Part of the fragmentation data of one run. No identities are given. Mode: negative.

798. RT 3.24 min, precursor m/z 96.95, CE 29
52.74 [2]
96.77 [100]

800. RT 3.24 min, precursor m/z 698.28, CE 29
666.39 [100]
667.44 [25]

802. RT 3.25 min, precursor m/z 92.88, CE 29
62.91 [1]
92.68 [100]

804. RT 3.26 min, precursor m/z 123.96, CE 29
59.70 [4]
61.79 [100]
79.57 [87]
91.75 [3]
92.80 [3]
104.03 [4]
104.92 [7]
105.83 [3]
123.92 [47]

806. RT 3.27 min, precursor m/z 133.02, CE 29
88.10 [1]
100.86 [1]
102.07 [1]
104.88 [1]
113.85 [1]
114.83 [2]
132.82 [100]

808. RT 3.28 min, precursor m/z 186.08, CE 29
73.78 [3]
89.82 [5]
90.78 [15]
91.78 [22]
92.73 [20]
93.82 [5]
109.48 [4]
110.30 [4]
111.01 [4]
111.80 [3]
115.09 [6]
115.78 [9]
116.91 [7]
120.88 [5]
121.80 [12]
122.89 [12]
123.78 [27]
124.97 [24]
134.07 [4]
135.10 [9]
135.94 [9]
140.22 [4]
140.92 [13]
141.99 [3]
145.81 [15]
146.90 [43]
148.00 [53]
148.97 [10]
154.10 [5]
154.94 [4]
155.99 [5]
165.82 [36]
166.87 [100]
167.90 [50]
168.97 [4]
186.02 [5]

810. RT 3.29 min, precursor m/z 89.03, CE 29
87.71 [19]
88.71 [100]

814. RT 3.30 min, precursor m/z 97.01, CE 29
52.70 [3]
96.65 [100]

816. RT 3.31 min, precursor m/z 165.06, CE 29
59.75 [5]
60.83 [6]
73.70 [14]
74.79 [17]
75.78 [5]
83.85 [4]
86.76 [9]
88.86 [8]
90.94 [5]
91.94 [4]
92.81 [22]
99.91 [9]
100.74 [18]
101.79 [14]
102.85 [11]
105.92 [6]
114.93 [4]
117.77 [6]
118.90 [5]
119.85 [5]
120.78 [29]
121.97 [7]
128.93 [4]
131.88 [7]
132.94 [28]
134.06 [10]
134.87 [4]
135.89 [19]
136.96 [77]
144.84 [4]
146.85 [100]
147.92 [12]
148.82 [45]
149.85 [8]
163.29 [4]
164.91 [37]

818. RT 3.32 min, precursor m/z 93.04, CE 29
91.82 [9]
92.80 [100]

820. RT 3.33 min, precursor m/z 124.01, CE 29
61.66 [100]
79.55 [79]
91.92 [2]
96.91 [2]
103.80 [3]
104.90 [9]
123.74 [51]

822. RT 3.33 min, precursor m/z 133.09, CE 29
88.88 [1]
114.83 [4]
132.89 [100]

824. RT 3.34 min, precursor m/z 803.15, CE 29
759.44 [100]

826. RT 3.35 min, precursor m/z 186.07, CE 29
87.81 [5]
88.71 [6]
89.80 [10]
90.75 [13]
91.78 [21]
92.73 [21]
93.73 [4]
103.96 [7]
111.60 [6]
114.91 [8]
115.88 [17]
116.94 [21]
120.93 [4]
121.81 [14]
122.90 [15]
123.91 [57]
124.89 [38]
125.97 [5]
134.91 [8]
135.79 [13]
140.92 [40]
141.93 [10]
146.06 [24]
146.94 [43]
147.97 [44]
149.01 [14]
153.36 [6]
154.02 [5]
154.95 [8]
155.93 [5]
165.08 [7]
166.03 [38]
166.98 [100]
167.93 [56]
168.94 [6]
186.01 [7]

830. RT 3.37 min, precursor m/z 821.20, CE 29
666.37 [4]
698.35 [100]
789.43 [3]

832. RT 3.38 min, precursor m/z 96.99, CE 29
52.72 [3]
96.70 [100]

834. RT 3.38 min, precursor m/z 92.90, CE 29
59.93 [1]
60.95 [1]
61.92 [1]
92.71 [100]

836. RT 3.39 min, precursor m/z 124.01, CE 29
59.82 [6]
61.75 [100]
78.13 [3]
79.19 [13]
79.80 [68]
90.88 [5]
91.93 [9]
92.81 [3]
103.89 [5]
104.93 [16]
105.88 [5]
123.80 [44]

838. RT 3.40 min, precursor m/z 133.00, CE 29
114.86 [4]
132.98 [100]

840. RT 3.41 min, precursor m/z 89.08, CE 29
87.90 [22]
88.80 [100]

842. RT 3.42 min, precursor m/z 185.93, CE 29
84.92 [3]
88.93 [4]
89.86 [6]
90.80 [20]
91.89 [24]
92.78 [20]
103.87 [3]
109.63 [6]
115.20 [3]
115.81 [18]
116.90 [9]
120.89 [7]
121.83 [12]
122.89 [11]
123.87 [42]
124.79 [22]
134.89 [8]
135.75 [6]
138.93 [4]
139.69 [4]
140.94 [24]
141.80 [5]
145.17 [5]
145.95 [11]
146.96 [48]
147.84 [38]
148.96 [12]
152.87 [5]
153.98 [5]
155.10 [13]
164.76 [4]
165.95 [50]
166.90 [100]
167.94 [46]
169.00 [4]
186.10 [8]

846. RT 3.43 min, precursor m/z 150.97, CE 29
70.70 [3]
73.72 [1]
88.88 [5]
91.93 [2]
98.83 [9]
99.92 [18]
100.90 [6]
106.77 [5]
112.57 [4]
118.21 [3]
118.84 [9]
121.18 [2]
121.96 [7]
122.97 [3]
124.00 [1]
130.87 [9]
131.91 [7]
132.76 [30]
134.83 [1]
135.70 [4]
150.92 [100]

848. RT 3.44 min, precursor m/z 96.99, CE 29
52.66 [3]
96.67 [100]

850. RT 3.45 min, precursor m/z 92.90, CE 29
72.98 [1]
92.80 [100]

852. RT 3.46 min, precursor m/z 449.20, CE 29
138.82 [2]
238.94 [21]
240.83 [100]
242.03 [6]
256.96 [69]
257.76 [5]
259.02 [4]

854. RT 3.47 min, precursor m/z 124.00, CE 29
59.62 [6]
61.71 [100]
79.02 [19]
79.67 [75]
90.79 [3]
91.87 [3]
96.93 [5]
103.93 [5]
104.81 [15]
105.83 [3]
123.90 [50]

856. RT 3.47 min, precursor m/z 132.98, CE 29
87.98 [1]
114.81 [3]
132.88 [100]

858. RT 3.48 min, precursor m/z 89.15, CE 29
70.91 [1]
88.77 [100]

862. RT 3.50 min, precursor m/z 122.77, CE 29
59.71 [4]
77.67 [4]
90.87 [4]
103.88 [2]
104.75 [5]
122.83 [100]

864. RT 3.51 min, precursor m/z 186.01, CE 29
89.99 [7]
90.78 [15]
91.74 [21]
92.83 [22]
93.82 [6]
103.91 [4]
109.74 [3]
110.67 [3]
114.92 [5]
115.87 [19]
116.86 [8]
121.84 [15]
122.94 [10]
123.94 [36]
124.96 [25]
127.96 [3]
133.70 [4]
134.91 [9]
135.85 [8]
139.79 [4]
140.87 [14]
141.93 [6]
145.95 [12]
146.98 [35]
147.95 [39]
149.07 [13]
152.96 [5]
153.91 [6]
154.87 [8]
155.84 [3]
165.07 [4]
166.01 [33]
166.92 [100]
167.98 [38]
169.10 [5]
186.01 [4]

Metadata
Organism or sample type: Nicotiana tabacum
Sample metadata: strain: White Burley; method: LC-MS negative ion mode, Thermo LTQ; material: leaf
Study: M-CMV infected Nicotiana tabacum
